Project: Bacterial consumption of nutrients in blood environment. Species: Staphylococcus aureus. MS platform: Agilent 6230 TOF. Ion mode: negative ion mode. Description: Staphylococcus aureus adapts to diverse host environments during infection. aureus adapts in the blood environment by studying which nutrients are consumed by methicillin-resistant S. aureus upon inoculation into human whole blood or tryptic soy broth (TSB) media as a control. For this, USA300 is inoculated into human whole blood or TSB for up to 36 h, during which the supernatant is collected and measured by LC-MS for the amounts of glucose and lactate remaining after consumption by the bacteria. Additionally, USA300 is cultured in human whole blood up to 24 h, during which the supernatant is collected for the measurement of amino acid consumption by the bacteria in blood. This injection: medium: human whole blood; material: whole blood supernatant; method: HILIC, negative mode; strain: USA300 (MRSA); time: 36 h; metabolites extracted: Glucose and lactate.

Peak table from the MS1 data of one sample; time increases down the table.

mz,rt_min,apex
363.928,3.31,8.0e3
203.042,3.31,6.4e3
483.883,3.33,7.6e3
223.958,3.35,1.2e4
179.051,3.35,1.1e4
601.146,3.35,8.7e3
532.244,3.35,7.4e3
644.959,3.35,6.6e3
290.011,3.36,2.1e4
504.208,3.36,2.1e4
107.992,3.36,1.7e4
518.225,3.36,1.6e4
173.045,3.36,1.2e4
235.091,3.36,1.1e4
490.191,3.36,8.6e3
503.151,3.36,7.2e3
316.023,3.36,6.4e3
193.027,3.38,1.8e4
317.027,3.38,1.7e4
198.000,3.38,1.6e4
225.020,3.38,1.4e4
161.002,3.38,8.7e3
544.966,3.38,6.4e3
250.054,3.38,6.3e3
451.124,3.38,6.3e3
198.067,3.38,6.2e3
417.073,3.40,2.8e4
230.007,3.40,2.7e4
277.012,3.40,6.6e3
178.841,3.41,1.7e4
269.129,3.41,1.3e4
138.018,3.41,1.0e4
119.949,3.41,9.3e3
194.030,3.41,8.0e3
173.996,3.41,7.6e3
183.919,3.41,7.4e3
117.017,3.41,6.7e3
218.966,3.41,6.4e3
130.956,3.43,2.6e4
154.927,3.43,2.5e4
157.009,3.43,1.4e4
176.842,3.43,1.1e4
267.116,3.43,1.0e4
203.046,3.43,7.1e3
1015.371,3.43,6.9e3
431.127,3.43,6.4e3
439.237,3.45,1.0e4
174.000,3.45,6.2e3
204.982,3.46,1.0e4
72.993,3.46,7.5e3
570.134,3.48,2.1e4
144.032,3.48,1.6e4
211.927,3.48,1.4e4
174.954,3.48,1.3e4
100.003,3.48,1.2e4
514.804,3.48,9.1e3
594.962,3.48,7.7e3
372.122,3.48,6.4e3
171.056,3.50,1.9e4
394.846,3.50,1.1e4
400.909,3.50,6.4e3
1037.984,3.51,9.1e3
283.971,3.51,7.4e3
362.944,3.51,7.3e3
147.025,3.53,1.3e4
1021.660,3.53,1.2e4
183.024,3.53,9.1e3
137.964,3.53,8.2e3
299.149,3.53,8.1e3
571.137,3.53,6.8e3
282.975,3.55,3.3e4
309.992,3.55,2.1e4
237.080,3.55,1.2e4
174.949,3.55,1.2e4
156.925,3.55,9.7e3
175.042,3.55,9.5e3
218.959,3.55,8.2e3
174.976,3.55,8.1e3
445.137,3.55,8.0e3
551.364,3.55,7.5e3
298.089,3.55,6.4e3
396.144,3.56,8.5e3
264.971,3.58,9.5e3
452.808,3.58,6.3e3
157.977,3.60,1.7e4
284.966,3.60,1.6e4
202.092,3.60,7.7e3
250.059,3.60,7.0e3
265.038,3.60,6.9e3
297.929,3.61,6.6e3
311.002,3.61,6.3e3
204.978,3.63,1.0e4
236.090,3.63,8.0e3
293.985,3.63,6.8e3
225.005,3.63,6.5e3
163.965,3.63,6.2e3
736.456,3.65,2.1e4
288.928,3.65,1.2e4
626.546,3.65,9.8e3
190.026,3.65,7.5e3
